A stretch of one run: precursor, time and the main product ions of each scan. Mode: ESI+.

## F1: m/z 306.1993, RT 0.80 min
- 102.0539 = 189
- 109.0342 = 63
- 113.0595 = 58
- 115.0461 = 60
- 129.0673 = 118
- 132.1012 = 390
- 133.1013 = 58
- 134.1051 = 103
- 147.0747 = 576
- 148.0792 = 141
- 157.0601 = 111
- 173.1284 = 161
- 175.0707 = 999
- 176.0741 = 106
- 183.1129 = 108
- 185.1186 = 58
- 192.0726 = 83
- 201.1248 = 106
- 211.0641 = 60
- 219.1336 = 919
- 220.1368 = 113
- 233.1655 = 60
- 270.1433 = 181
- 273.1075 = 68
- 285.0559 = 68
- 287.1254 = 73
- 288.1547 = 229
- 289.0963 = 60

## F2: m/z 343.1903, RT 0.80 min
- 104.9807 = 62
- 105.0335 = 480
- 106.0369 = 43
- 111.0719 = 54
- 116.0356 = 47
- 163.0751 = 999
- 164.0763 = 211
- 165.0771 = 50
- 229.1235 = 45
- 230.1147 = 50
- 243.1390 = 47
- 246.1741 = 45
- 253.1195 = 62
- 260.0974 = 50
- 288.1066 = 45
- 293.2011 = 52
- 312.9904 = 45
- 317.6860 = 52
- 340.7006 = 45
- 341.0273 = 45

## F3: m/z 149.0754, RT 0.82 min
- 85.9424 = 127
- 99.0078 = 105
- 105.0335 = 999
- 106.0345 = 199
- 107.0380 = 138
- 115.0760 = 110
- 125.0425 = 122
- 125.0581 = 110
- 132.0058 = 177
- 134.0337 = 149
- 137.0328 = 133

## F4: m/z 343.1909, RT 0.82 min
- 95.0850 = 44
- 99.0395 = 42
- 105.0331 = 459
- 106.0376 = 26
- 109.0259 = 46
- 110.0705 = 40
- 119.0815 = 42
- 135.0091 = 44
- 141.1090 = 50
- 155.0793 = 50
- 158.0896 = 44
- 163.0749 = 999
- 163.9857 = 38
- 164.0794 = 159
- 199.0285 = 40
- 212.1024 = 38
- 233.0131 = 50
- 247.1359 = 38
- 253.0942 = 38
- 253.1638 = 48
- 265.2174 = 40
- 269.1301 = 44
- 272.1785 = 38
- 287.1760 = 40
- 307.0476 = 48
- 327.1966 = 38
- 340.7020 = 103

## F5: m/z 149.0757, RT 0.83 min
- 105.0335 = 999
- 113.0633 = 170
- 117.0915 = 201
- 132.0047 = 124
- 146.0344 = 186
- 147.0549 = 163

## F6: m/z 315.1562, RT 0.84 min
- 105.0332 = 329
- 105.0723 = 34
- 106.0343 = 36
- 130.8304 = 39
- 138.9882 = 42
- 140.0849 = 31
- 148.9876 = 47
- 149.0591 = 999
- 150.0616 = 179
- 151.0575 = 37
- 156.1083 = 36
- 157.0737 = 33
- 171.0955 = 33
- 172.0396 = 36
- 174.0599 = 33
- 183.1113 = 37
- 190.9745 = 31
- 193.0186 = 36
- 199.0563 = 33
- 210.0196 = 31
- 225.9622 = 36
- 229.1189 = 72
- 235.0872 = 47
- 243.1325 = 37
- 244.0386 = 31
- 265.1491 = 37
- 272.2733 = 42
- 313.1273 = 37

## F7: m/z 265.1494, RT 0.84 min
- 109.1005 = 68
- 116.0151 = 99
- 117.0206 = 68
- 119.0141 = 74
- 121.0967 = 59
- 139.0843 = 65
- 144.0110 = 216
- 145.0681 = 136
- 162.0209 = 999
- 162.0932 = 68
- 163.0238 = 80
- 163.1032 = 65
- 164.0218 = 87
- 165.0437 = 74
- 176.0195 = 71
- 209.0871 = 62
- 219.0506 = 43
- 230.0782 = 87
- 239.0975 = 59
- 248.0946 = 501
- 249.0964 = 337
- 249.1460 = 46
- 250.0814 = 68
- 251.1335 = 68
- 263.1333 = 62

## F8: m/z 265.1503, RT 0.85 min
- 109.1015 = 26
- 116.0169 = 156
- 117.0205 = 74
- 117.0829 = 26
- 121.0617 = 24
- 127.1118 = 24
- 128.0325 = 24
- 141.0821 = 30
- 144.0108 = 231
- 145.0116 = 25
- 145.0694 = 124
- 157.0836 = 25
- 162.0219 = 999
- 162.0920 = 25
- 163.0252 = 40
- 164.0200 = 25
- 169.0497 = 34
- 170.0568 = 26
- 187.0222 = 55
- 209.1113 = 30
- 211.0090 = 25
- 226.0168 = 26
- 232.0063 = 25
- 241.1401 = 27
- 248.0947 = 511
- 249.1008 = 64
- 249.1409 = 27
- 250.0921 = 50

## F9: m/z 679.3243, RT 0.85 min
- 185.0589 = 38
- 197.0222 = 38
- 232.1244 = 42
- 239.0818 = 38
- 261.1081 = 44
- 302.9627 = 38
- 316.9242 = 52
- 334.1194 = 52
- 335.0212 = 44
- 337.1020 = 549
- 338.1079 = 109
- 339.1059 = 79
- 341.1554 = 40
- 365.1343 = 999
- 365.1993 = 42
- 366.1391 = 246
- 367.1354 = 103
- 459.1935 = 50
- 503.1338 = 42
- 512.0745 = 42
- 539.1107 = 38
- 546.1132 = 57
- 548.0570 = 38
- 616.0836 = 40
- 679.3186 = 40

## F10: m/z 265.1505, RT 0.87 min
- 115.9733 = 23
- 116.0159 = 143
- 117.0184 = 40
- 120.0836 = 21
- 130.0492 = 42
- 133.0135 = 21
- 133.1052 = 22
- 144.0114 = 147
- 145.0155 = 21
- 145.0680 = 83
- 162.0214 = 999
- 162.0905 = 46
- 163.0237 = 102
- 164.0227 = 42
- 165.1255 = 28
- 173.0602 = 37
- 179.1405 = 23
- 191.0294 = 27
- 197.0278 = 22
- 220.0569 = 31
- 220.9042 = 23
- 232.8884 = 22
- 236.7668 = 21
- 245.0552 = 27
- 247.0480 = 24
- 247.0918 = 21
- 248.0947 = 464
- 249.0988 = 98

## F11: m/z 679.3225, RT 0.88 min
- 105.0376 = 34
- 109.0631 = 28
- 163.0752 = 31
- 171.0435 = 32
- 235.0719 = 28
- 248.0929 = 31
- 269.0319 = 27
- 331.9967 = 35
- 336.1320 = 27
- 337.1042 = 456
- 338.1099 = 111
- 339.1006 = 28
- 340.1085 = 22
- 365.1363 = 999
- 366.1390 = 171
- 367.1432 = 84
- 368.1574 = 27
- 384.1435 = 31
- 436.8617 = 27
- 448.0906 = 38
- 456.9382 = 27
- 467.0919 = 27
- 503.1382 = 27
- 624.2430 = 45

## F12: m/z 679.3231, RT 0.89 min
- 149.0591 = 63
- 182.0071 = 35
- 223.0250 = 33
- 233.0977 = 36
- 237.1829 = 29
- 241.0783 = 29
- 243.0989 = 30
- 283.0028 = 36
- 302.0842 = 39
- 324.9414 = 35
- 325.9672 = 30
- 337.1044 = 394
- 338.1054 = 148
- 339.1113 = 60
- 346.7340 = 30
- 365.1369 = 999
- 365.2334 = 35
- 366.1372 = 299
- 367.1484 = 67
- 409.1695 = 39
- 467.0660 = 38
- 485.1861 = 35
- 491.1074 = 32
- 536.1003 = 36
- 543.1944 = 30
- 564.9078 = 42
- 647.2617 = 36
- 675.9905 = 30

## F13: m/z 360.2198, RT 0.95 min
- 105.0334 = 255
- 106.0375 = 27
- 163.0747 = 999
- 164.0793 = 100
- 165.0844 = 22
- 185.1666 = 63
- 203.0738 = 28
- 204.0666 = 34
- 213.1531 = 25
- 213.8548 = 37
- 215.7926 = 28
- 265.1169 = 29
- 275.9603 = 29
- 299.1305 = 35
- 301.0661 = 31
- 310.1302 = 37
- 328.6906 = 32
- 344.0888 = 28

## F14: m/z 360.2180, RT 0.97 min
- 105.0332 = 282
- 106.0390 = 40
- 114.0014 = 26
- 150.9916 = 42
- 162.8089 = 33
- 162.8470 = 30
- 163.0754 = 999
- 164.0786 = 112
- 181.0859 = 30
- 185.0645 = 30
- 213.1609 = 76
- 214.1617 = 36
- 228.2756 = 36
- 282.1476 = 29
- 316.0686 = 29

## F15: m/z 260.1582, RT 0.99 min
- 114.0926 = 210
- 115.0823 = 231
- 124.0838 = 242
- 128.9656 = 210
- 129.0605 = 210
- 130.0483 = 999
- 138.9882 = 221
- 147.0756 = 421
- 159.0934 = 210
- 165.0745 = 221
- 167.0344 = 210
- 170.0586 = 210
- 172.0643 = 263
- 197.0868 = 284
- 203.0680 = 284
- 205.2298 = 231
- 209.1159 = 242
- 212.0877 = 210
- 217.0180 = 252
- 219.0525 = 284
- 226.0072 = 273
- 226.1060 = 536
- 240.0639 = 305
- 243.0582 = 263
- 243.1411 = 379
- 251.1179 = 252
- 258.1042 = 263
- 258.2457 = 673

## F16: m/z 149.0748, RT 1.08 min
- 105.0330 = 999
- 111.0111 = 100
- 119.0337 = 104
- 121.0289 = 92
- 132.0226 = 96
- 133.0204 = 100
- 140.0285 = 92
- 146.0249 = 92

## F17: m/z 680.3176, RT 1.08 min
- 105.0316 = 28
- 125.0914 = 31
- 267.0140 = 30
- 268.9440 = 30
- 282.0106 = 33
- 284.9698 = 28
- 287.9984 = 33
- 293.0034 = 30
- 312.8495 = 31
- 335.9500 = 28
- 337.1035 = 518
- 338.1070 = 103
- 339.1064 = 34
- 361.9884 = 30
- 365.1359 = 999
- 366.1379 = 235
- 367.1451 = 25
- 369.1114 = 34
- 370.1134 = 34
- 408.0244 = 33
- 441.9548 = 31
- 471.0925 = 36
- 479.5753 = 28
- 494.5373 = 36
- 513.0966 = 30
- 551.9926 = 30
- 552.0627 = 39
- 596.9882 = 36

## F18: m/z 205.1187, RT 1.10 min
- 91.0555 = 69
- 105.0744 = 87
- 109.0611 = 72
- 110.0371 = 83
- 115.0536 = 343
- 116.9991 = 69
- 117.0577 = 216
- 117.9818 = 112
- 118.0667 = 216
- 129.0560 = 79
- 132.0771 = 69
- 141.0893 = 69
- 142.0665 = 162
- 143.0717 = 79
- 144.0789 = 191
- 146.0587 = 361
- 146.9634 = 105
- 147.0612 = 72
- 150.9843 = 76
- 155.1065 = 115
- 158.1095 = 90
- 159.0877 = 198
- 163.9372 = 79
- 170.0517 = 72
- 180.1212 = 76
- 188.0691 = 999
- 189.0738 = 151
- 195.0459 = 79

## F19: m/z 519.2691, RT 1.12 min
- 118.0663 = 162
- 119.0705 = 44
- 132.0797 = 75
- 143.0711 = 89
- 144.0812 = 129
- 145.0535 = 44
- 146.0597 = 300
- 147.0632 = 56
- 151.0282 = 50
- 159.0902 = 81
- 170.0563 = 133
- 187.9861 = 46
- 188.0703 = 856
- 189.0732 = 228
- 190.0731 = 54
- 204.9394 = 48
- 205.0976 = 999
- 206.1005 = 116
- 207.1059 = 70
- 208.0936 = 46
- 236.1127 = 48
- 315.1148 = 46
- 331.0268 = 56
- 337.0991 = 168
- 354.9943 = 46
- 368.0852 = 52
- 404.0663 = 50
- 498.4890 = 58

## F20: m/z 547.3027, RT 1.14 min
- 97.8676 = 27
- 98.8575 = 23
- 115.0511 = 27
- 118.0651 = 102
- 119.0749 = 30
- 130.0636 = 32
- 132.0809 = 23
- 142.0641 = 52
- 144.0793 = 53
- 144.9769 = 26
- 146.0605 = 277
- 159.0915 = 83
- 160.0705 = 32
- 163.0724 = 65
- 170.0569 = 52
- 178.9730 = 29
- 180.0519 = 23
- 188.0710 = 843
- 189.0736 = 105
- 205.0962 = 999
- 206.0999 = 84
- 207.1043 = 49
- 231.1744 = 35
- 337.1071 = 195
- 338.1049 = 36
- 377.0921 = 23
- 479.9935 = 26
- 544.3679 = 26

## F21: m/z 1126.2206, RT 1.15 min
- 84.9261 = 70
- 135.9695 = 62
- 144.0853 = 62
- 146.0636 = 243
- 147.0616 = 64
- 170.9084 = 67
- 188.0690 = 999
- 189.0727 = 161
- 190.0751 = 67
- 205.0951 = 902
- 206.0998 = 229
- 207.1024 = 120
- 227.0829 = 97
- 409.1820 = 59
- 453.8244 = 62
- 487.0189 = 67
- 563.9731 = 62
- 655.9713 = 70
- 671.6920 = 85
- 677.9796 = 59
- 714.1947 = 85
- 789.9841 = 62
- 790.0407 = 67
- 845.3641 = 62
- 922.0112 = 557
- 923.0150 = 252
- 954.7176 = 62
- 986.8169 = 64

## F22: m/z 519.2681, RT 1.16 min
- 91.0572 = 32
- 115.0531 = 30
- 116.0741 = 25
- 117.0699 = 34
- 118.0647 = 72
- 130.0645 = 39
- 132.0797 = 60
- 142.0655 = 49
- 143.0694 = 56
- 144.0797 = 95
- 145.0918 = 32
- 146.0593 = 571
- 147.0621 = 54
- 149.0605 = 50
- 159.0903 = 27
- 170.0609 = 34
- 188.0702 = 999
- 189.0751 = 100
- 205.0966 = 978
- 206.0309 = 25
- 206.0979 = 130
- 207.1057 = 26
- 249.0679 = 26
- 251.1589 = 30
- 274.9900 = 34
- 337.1062 = 65
- 447.1823 = 29
- 474.8933 = 32

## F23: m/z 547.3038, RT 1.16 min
- 102.9736 = 35
- 105.0317 = 31
- 116.0612 = 28
- 117.0529 = 28
- 117.0701 = 31
- 118.0654 = 98
- 119.0675 = 56
- 126.9909 = 35
- 127.0469 = 36
- 132.0799 = 64
- 144.0812 = 130
- 145.0846 = 29
- 146.0603 = 527
- 147.0624 = 51
- 159.0906 = 86
- 160.0756 = 47
- 188.0709 = 568
- 189.0732 = 188
- 205.0971 = 999
- 206.0997 = 112
- 207.1013 = 53
- 223.0994 = 29
- 233.0821 = 49
- 291.0295 = 31
- 337.1059 = 158
- 343.0237 = 29
- 366.1474 = 29
- 367.1017 = 32

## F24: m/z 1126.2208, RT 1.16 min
- 130.0585 = 63
- 132.0807 = 92
- 144.0814 = 120
- 146.0592 = 235
- 147.0593 = 73
- 164.0798 = 67
- 188.0704 = 748
- 189.0748 = 159
- 190.0854 = 70
- 204.7800 = 70
- 205.0966 = 999
- 205.1415 = 63
- 206.0987 = 225
- 227.0829 = 98
- 495.1963 = 70
- 521.0308 = 67
- 646.1600 = 70
- 712.7130 = 73
- 770.0141 = 73
- 789.9948 = 95
- 812.1290 = 70
- 816.1738 = 82
- 821.6983 = 63
- 829.1755 = 79
- 876.2379 = 63
- 922.0078 = 495
- 923.0131 = 212
- 924.0457 = 127

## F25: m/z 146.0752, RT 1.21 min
- 89.0405 = 351
- 91.0529 = 337
- 99.9458 = 256
- 105.0358 = 486
- 113.0612 = 256
- 116.0613 = 283
- 117.0622 = 567
- 118.0643 = 999
- 119.0728 = 715
- 119.1553 = 297
- 125.0403 = 351
- 125.9847 = 270
- 127.1142 = 256
- 128.9511 = 324
- 129.0357 = 283
- 129.0549 = 297
- 133.0435 = 351
- 133.1260 = 270
- 143.0663 = 337
- 143.9971 = 351
- 144.0793 = 891

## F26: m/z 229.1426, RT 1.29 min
- 95.0500 = 43
- 105.0334 = 52
- 105.9341 = 36
- 113.0946 = 34
- 114.9728 = 37
- 116.0710 = 83
- 118.0865 = 406
- 119.0902 = 40
- 128.8934 = 30
- 142.9583 = 34
- 149.0589 = 124
- 150.0793 = 34
- 153.0926 = 31
- 155.1152 = 78
- 156.1209 = 36
- 166.1312 = 33
- 167.0833 = 43
- 169.1207 = 36
- 183.1119 = 999
- 184.1162 = 47
- 185.1212 = 34
- 185.1618 = 58
- 205.0362 = 36
- 210.0313 = 31
- 210.0543 = 49
- 211.1063 = 56
- 215.0193 = 55
- 227.0841 = 36

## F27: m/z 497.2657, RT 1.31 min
- 104.0558 = 54
- 149.0602 = 52
- 183.1033 = 47
- 197.9247 = 47
- 212.9833 = 54
- 223.1172 = 54
- 227.0964 = 49
- 227.1953 = 54
- 235.1239 = 45
- 244.7722 = 52
- 255.0525 = 63
- 263.1844 = 54
- 270.0798 = 52
- 278.8078 = 47
- 332.0911 = 47
- 333.1462 = 49
- 335.0577 = 49
- 337.1047 = 999
- 338.1065 = 242
- 339.1096 = 85
- 355.0527 = 45
- 364.1250 = 49
- 365.1355 = 157
- 366.1419 = 40
- 385.0248 = 54
- 435.1805 = 47
- 450.1132 = 47
- 483.1435 = 47

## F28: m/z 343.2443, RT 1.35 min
- 99.0474 = 32
- 105.0338 = 316
- 106.0355 = 35
- 107.0873 = 35
- 114.0927 = 35
- 114.9821 = 35
- 123.0386 = 39
- 123.0739 = 35
- 143.1110 = 32
- 149.0581 = 42
- 163.0764 = 974
- 164.0780 = 82
- 165.0874 = 39
- 183.0990 = 999
- 184.0462 = 35
- 184.1027 = 186
- 185.0726 = 35
- 192.0974 = 35
- 201.0418 = 40
- 209.0614 = 52
- 253.1517 = 29
- 264.1112 = 32
- 271.1135 = 35
- 281.1100 = 32
- 283.0193 = 32
- 286.0854 = 35
- 323.0059 = 37
- 329.1414 = 39

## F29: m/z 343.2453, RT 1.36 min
- 105.0328 = 511
- 106.0381 = 84
- 114.9864 = 27
- 125.0958 = 28
- 139.0821 = 27
- 143.9040 = 27
- 151.0698 = 27
- 163.0749 = 738
- 164.0749 = 99
- 165.0843 = 28
- 179.9879 = 31
- 183.0731 = 28
- 183.0987 = 999
- 184.1015 = 88
- 185.1116 = 42
- 203.0907 = 27
- 210.0543 = 28
- 239.1930 = 27
- 249.0774 = 29
- 257.0952 = 35
- 263.0846 = 36
- 265.0152 = 32
- 282.0474 = 29
- 283.0266 = 27
- 289.1807 = 27
- 323.1309 = 42
- 325.0959 = 28
- 327.1351 = 31

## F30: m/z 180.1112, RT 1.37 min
- 100.1227 = 288
- 103.0523 = 260
- 107.0898 = 370
- 113.9676 = 315
- 121.0661 = 260
- 124.0529 = 342
- 125.0647 = 288
- 135.0830 = 260
- 139.9651 = 301
- 141.9594 = 999
- 143.1056 = 616
- 144.0615 = 260
- 145.9889 = 260
- 148.0452 = 260
- 150.0160 = 301
- 159.9021 = 315
- 162.0538 = 301
- 163.0793 = 246
- 165.0908 = 329
- 168.0097 = 342
- 168.0458 = 260
- 170.0725 = 329
- 171.0827 = 890
- 178.0593 = 356

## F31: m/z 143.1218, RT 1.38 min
- 97.1021 = 175
- 97.9778 = 57
- 98.0605 = 45
- 101.0939 = 43
- 104.0072 = 43
- 105.0703 = 67
- 107.0848 = 398
- 109.0380 = 47
- 109.0912 = 35
- 110.0142 = 45
- 116.9712 = 47
- 118.0434 = 45
- 118.9730 = 55
- 119.0511 = 53
- 120.0445 = 51
- 121.0552 = 41
- 123.0452 = 61
- 125.0954 = 999
- 126.0948 = 37
- 127.0538 = 100
- 127.0738 = 45
- 133.0480 = 51
- 141.0480 = 41
- 141.1129 = 41

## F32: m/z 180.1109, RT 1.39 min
- 97.9664 = 351
- 106.8961 = 194
- 109.0695 = 222
- 115.0056 = 398
- 125.0959 = 324
- 126.0517 = 250
- 127.0098 = 240
- 140.9500 = 231
- 141.9596 = 231
- 143.1055 = 999
- 147.0407 = 204
- 155.0323 = 176
- 158.0496 = 222
- 159.0886 = 240
- 159.9716 = 231
- 165.0950 = 204
- 166.0595 = 231
- 168.0613 = 278
- 169.0629 = 176
- 171.0831 = 759
- 173.0778 = 185
- 177.9824 = 185
- 178.0540 = 204

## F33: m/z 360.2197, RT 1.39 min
- 105.0328 = 463
- 106.0371 = 57
- 114.8479 = 57
- 162.9485 = 51
- 163.0749 = 999
- 163.1135 = 49
- 164.0774 = 126
- 165.1027 = 53
- 169.0809 = 44
- 173.0438 = 49
- 182.0744 = 42
- 185.1619 = 46
- 187.1448 = 46
- 195.0793 = 44
- 197.0810 = 44
- 199.0677 = 90
- 230.1124 = 64
- 233.0889 = 44
- 243.0211 = 44
- 243.1327 = 44
- 248.0775 = 53
- 271.0775 = 49
- 275.0858 = 46
- 280.1042 = 49
- 283.1170 = 44
- 291.1043 = 57
- 315.0585 = 49
- 319.1796 = 46

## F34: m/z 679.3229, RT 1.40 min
- 110.0684 = 58
- 131.0922 = 50
- 143.1061 = 50
- 203.8252 = 69
- 204.9821 = 56
- 218.0502 = 53
- 239.0854 = 64
- 244.0480 = 50
- 245.0585 = 50
- 313.0641 = 53
- 322.8950 = 50
- 337.1054 = 697
- 338.1039 = 98
- 339.1110 = 72
- 364.9412 = 61
- 365.1358 = 999
- 366.1371 = 342
- 366.1951 = 56
- 367.1413 = 58
- 367.1741 = 50
- 385.0366 = 50
- 455.0238 = 50
- 495.6831 = 50
- 523.8438 = 72
- 637.3510 = 69

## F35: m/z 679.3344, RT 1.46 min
- 105.0316 = 47
- 149.0629 = 61
- 222.8887 = 49
- 233.0646 = 47
- 233.1344 = 56
- 262.1149 = 47
- 305.2235 = 47
- 329.9606 = 70
- 337.1051 = 577
- 338.1076 = 223
- 338.2097 = 49
- 339.1106 = 87
- 354.0586 = 54
- 364.0797 = 45
- 365.1362 = 999
- 366.1382 = 274
- 367.1436 = 42
- 459.0448 = 45
- 485.0904 = 45
- 495.0151 = 45
- 532.6953 = 56
- 549.0866 = 52
- 556.1017 = 47
- 600.9980 = 54
- 641.7910 = 49
- 643.6055 = 47

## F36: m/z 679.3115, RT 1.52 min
- 163.0780 = 47
- 245.1893 = 49
- 247.8990 = 47
- 271.9915 = 51
- 283.0267 = 49
- 323.1024 = 39
- 335.3601 = 41
- 337.1051 = 676
- 338.1092 = 198
- 364.1518 = 39
- 365.1358 = 999
- 366.1366 = 441
- 367.1459 = 80
- 381.1959 = 51
- 405.0903 = 39
- 416.1369 = 60
- 417.0459 = 51
- 468.0684 = 39
- 474.5167 = 39
- 476.4590 = 39
- 507.0530 = 45
- 538.0040 = 41
- 545.0549 = 45
- 593.5251 = 43
- 651.5591 = 39

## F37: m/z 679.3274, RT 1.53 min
- 105.0317 = 32
- 179.0717 = 35
- 206.9883 = 39
- 214.0091 = 32
- 221.0997 = 37
- 295.0015 = 32
- 337.1044 = 375
- 337.9906 = 35
- 338.1074 = 188
- 338.1733 = 37
- 339.1106 = 52
- 341.2735 = 32
- 365.1361 = 999
- 366.1381 = 175
- 367.1382 = 81
- 391.1117 = 32
- 413.0766 = 35
- 480.1465 = 34
- 513.0522 = 34
- 527.1943 = 35
- 569.0513 = 37
- 576.0159 = 34
- 585.9982 = 44

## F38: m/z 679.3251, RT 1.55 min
- 127.0627 = 43
- 139.0423 = 47
- 195.0822 = 43
- 207.0856 = 39
- 209.9306 = 50
- 221.9934 = 35
- 293.0583 = 37
- 330.0367 = 35
- 330.8716 = 35
- 332.0371 = 35
- 337.1038 = 622
- 338.1078 = 50
- 339.0942 = 41
- 341.1340 = 39
- 365.1363 = 999
- 366.1382 = 172
- 367.1339 = 37
- 379.0215 = 37
- 425.3086 = 35
- 489.5764 = 43
- 490.5975 = 35
- 511.1760 = 37
- 535.4709 = 39
- 541.5101 = 47
- 614.6592 = 37
- 671.2909 = 37

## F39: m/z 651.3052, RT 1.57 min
- 109.0590 = 33
- 179.9824 = 37
- 229.9215 = 33
- 285.1156 = 22
- 308.1131 = 38
- 336.2707 = 37
- 337.1033 = 999
- 338.1046 = 257
- 339.1110 = 134
- 348.9405 = 30
- 365.1395 = 38
- 382.1082 = 35
- 383.0922 = 30
- 385.0403 = 35
- 455.1891 = 35
- 491.0504 = 37
- 528.5822 = 35
- 531.9013 = 32
- 532.2269 = 32
- 539.1616 = 37
- 581.2711 = 33
- 581.9759 = 49
- 583.0267 = 33
- 632.2764 = 30

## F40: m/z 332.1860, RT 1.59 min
- 105.0337 = 295
- 106.0364 = 42
- 110.9545 = 49
- 123.0120 = 35
- 148.8808 = 44
- 149.0590 = 999
- 150.0646 = 140
- 151.0819 = 37
- 151.1552 = 35
- 157.0807 = 30
- 158.0744 = 39
- 173.0305 = 39
- 173.0933 = 33
- 185.0075 = 40
- 187.0929 = 42
- 201.0838 = 33
- 219.9684 = 46
- 227.0214 = 46
- 240.1500 = 39
- 248.0615 = 44
- 253.0085 = 33
- 271.1099 = 44
- 294.9463 = 39
- 295.0898 = 37

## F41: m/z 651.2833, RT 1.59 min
- 157.0238 = 40
- 197.0808 = 50
- 198.0897 = 46
- 205.0930 = 46
- 252.0291 = 42
- 283.1133 = 40
- 287.0240 = 40
- 295.0658 = 44
- 298.9617 = 46
- 336.1211 = 40
- 337.1036 = 999
- 338.1082 = 366
- 339.1100 = 103
- 348.1164 = 46
- 365.1377 = 36
- 379.2144 = 36
- 417.0251 = 42
- 442.0883 = 42
- 478.9352 = 36
- 496.9185 = 38
- 503.0579 = 38
- 521.6750 = 38
- 559.5807 = 40
- 600.5880 = 42
- 632.1111 = 40

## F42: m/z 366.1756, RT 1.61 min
- 106.0344 = 769
- 128.0731 = 884
- 147.1249 = 846
- 156.0761 = 807
- 163.0144 = 923
- 167.1089 = 769
- 183.0979 = 846
- 186.0746 = 730
- 187.1093 = 846
- 191.1230 = 769
- 193.0104 = 730
- 220.0571 = 730
- 229.0361 = 807
- 230.0572 = 769
- 243.1003 = 846
- 244.1008 = 730
- 255.0684 = 730
- 263.1071 = 999
- 270.0766 = 846
- 306.0750 = 961
- 309.0946 = 730
- 312.6772 = 807
- 364.3110 = 730

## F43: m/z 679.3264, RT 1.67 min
- 126.8341 = 29
- 129.0650 = 25
- 143.1038 = 25
- 163.0820 = 29
- 206.0738 = 25
- 214.0642 = 25
- 242.1014 = 29
- 263.1394 = 25
- 265.0910 = 23
- 267.0498 = 28
- 333.2095 = 25
- 337.1041 = 637
- 338.1066 = 184
- 339.1105 = 34
- 344.8416 = 34
- 360.9000 = 31
- 364.7514 = 26
- 365.1354 = 999
- 366.1388 = 335
- 367.1447 = 52
- 369.1312 = 26
- 394.9662 = 28
- 399.1031 = 29
- 430.5273 = 26
- 430.9441 = 24
- 443.9593 = 26
- 589.7626 = 28
- 675.7225 = 26

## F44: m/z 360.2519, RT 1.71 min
- 105.0338 = 378
- 132.1095 = 50
- 162.8217 = 55
- 163.0746 = 999
- 164.0766 = 236
- 165.0807 = 117
- 181.0458 = 67
- 199.0910 = 50
- 199.1787 = 97
- 218.0856 = 65
- 227.1715 = 47
- 241.0694 = 55
- 261.1727 = 47
- 287.0850 = 62
- 311.0483 = 50
- 327.2757 = 62
- 338.9854 = 50
- 358.1143 = 55

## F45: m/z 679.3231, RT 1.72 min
- 145.0464 = 44
- 167.0037 = 37
- 182.0772 = 40
- 198.0144 = 48
- 262.0409 = 39
- 337.1039 = 514
- 338.1077 = 64
- 365.1350 = 999
- 366.1386 = 233
- 368.1656 = 40
- 378.1200 = 48
- 379.1181 = 42
- 384.0582 = 39
- 415.0021 = 39
- 419.1151 = 39
- 436.3887 = 39
- 441.0904 = 50
- 458.0828 = 42
- 462.1983 = 40
- 466.5384 = 40
- 476.5589 = 40
- 509.0473 = 39
- 513.0204 = 46
- 518.6015 = 39
- 532.2275 = 48
- 618.0648 = 40
- 636.1875 = 40
- 679.3195 = 50

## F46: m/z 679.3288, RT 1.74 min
- 105.0306 = 53
- 110.0663 = 53
- 122.1075 = 50
- 138.0967 = 60
- 167.0884 = 53
- 183.1195 = 60
- 197.0168 = 50
- 217.1118 = 48
- 239.9686 = 48
- 246.0150 = 58
- 282.9764 = 55
- 337.1028 = 617
- 338.1061 = 103
- 339.1024 = 50
- 339.1299 = 60
- 352.1420 = 48
- 365.1364 = 999
- 365.1958 = 101
- 366.1401 = 192
- 367.1426 = 106
- 387.1463 = 50
- 418.1671 = 50
- 473.1577 = 58
- 493.0442 = 53
- 529.0900 = 50
- 676.6376 = 53
- 677.1652 = 65
- 679.3348 = 50

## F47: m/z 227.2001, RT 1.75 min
- 95.0500 = 133
- 97.0257 = 115
- 100.1117 = 999
- 101.1154 = 261
- 105.0339 = 159
- 119.0836 = 111
- 121.0246 = 106
- 125.9914 = 111
- 146.0225 = 111
- 148.0573 = 133
- 149.0586 = 522
- 150.0603 = 150
- 151.1146 = 102
- 152.0832 = 111
- 163.9386 = 199
- 166.9625 = 106
- 169.1197 = 159
- 178.0646 = 111
- 181.0832 = 106
- 184.9915 = 119
- 187.0442 = 115
- 189.0453 = 102
- 189.0998 = 102
- 207.1377 = 106
- 209.1643 = 676
- 210.1721 = 186
- 214.0700 = 119
- 225.1075 = 407

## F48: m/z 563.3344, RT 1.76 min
- 225.1175 = 45
- 247.7394 = 52
- 249.1561 = 999
- 250.1586 = 209
- 250.1989 = 52
- 262.1007 = 52
- 270.0441 = 57
- 274.0875 = 62
- 303.2053 = 45
- 303.9917 = 71
- 304.0714 = 45
- 319.1654 = 48
- 323.1524 = 48
- 334.0797 = 59
- 336.1360 = 52
- 337.1022 = 147
- 338.1106 = 93
- 358.1819 = 48
- 362.1059 = 64
- 365.1329 = 140
- 387.2050 = 48
- 393.1114 = 50
- 400.0997 = 48
- 412.1192 = 45
- 431.9559 = 55
- 442.1975 = 55
- 475.1015 = 50
- 480.4904 = 55

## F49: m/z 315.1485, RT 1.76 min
- 105.0341 = 272
- 123.0451 = 31
- 135.0645 = 40
- 143.0158 = 39
- 149.0585 = 999
- 150.0647 = 119
- 151.0674 = 29
- 171.1451 = 29
- 193.0796 = 49
- 207.1226 = 34
- 208.9780 = 32
- 215.9504 = 40
- 222.0910 = 29
- 270.1168 = 51
- 283.1036 = 31
- 295.0798 = 36
- 295.1912 = 34

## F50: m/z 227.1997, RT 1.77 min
- 95.0481 = 53
- 100.1116 = 654
- 100.1326 = 113
- 101.1163 = 45
- 105.0357 = 41
- 111.0802 = 51
- 116.0702 = 53
- 117.1368 = 76
- 121.0661 = 41
- 123.0782 = 49
- 129.0221 = 49
- 129.0424 = 43
- 136.9495 = 41
- 140.0450 = 41
- 145.9309 = 55
- 147.0767 = 47
- 149.0586 = 105
- 155.0693 = 51
- 167.1372 = 41
- 172.1061 = 53
- 184.0893 = 53
- 186.9511 = 53
- 207.0961 = 72
- 209.1159 = 43
- 209.1645 = 999
- 209.9995 = 45
- 210.1633 = 137
- 225.1075 = 320

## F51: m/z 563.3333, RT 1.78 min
- 91.0553 = 36
- 110.0704 = 45
- 141.1341 = 53
- 156.0811 = 44
- 182.0932 = 47
- 215.0222 = 35
- 223.0846 = 42
- 225.0726 = 36
- 241.0878 = 35
- 249.1576 = 999
- 250.1622 = 251
- 251.1254 = 38
- 251.1627 = 35
- 294.9944 = 47
- 295.0490 = 35
- 319.0729 = 36
- 335.1852 = 36
- 337.1043 = 164
- 338.1101 = 44
- 365.1346 = 85
- 366.1346 = 42
- 387.1696 = 44
- 392.0358 = 45
- 416.6641 = 51
- 421.0954 = 36
- 510.1960 = 44
- 531.2507 = 38
- 555.0894 = 54

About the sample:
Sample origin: Homo sapiens
MS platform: maXis
Preparation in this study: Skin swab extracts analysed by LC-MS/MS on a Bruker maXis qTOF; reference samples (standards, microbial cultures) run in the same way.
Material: skin swab
Title: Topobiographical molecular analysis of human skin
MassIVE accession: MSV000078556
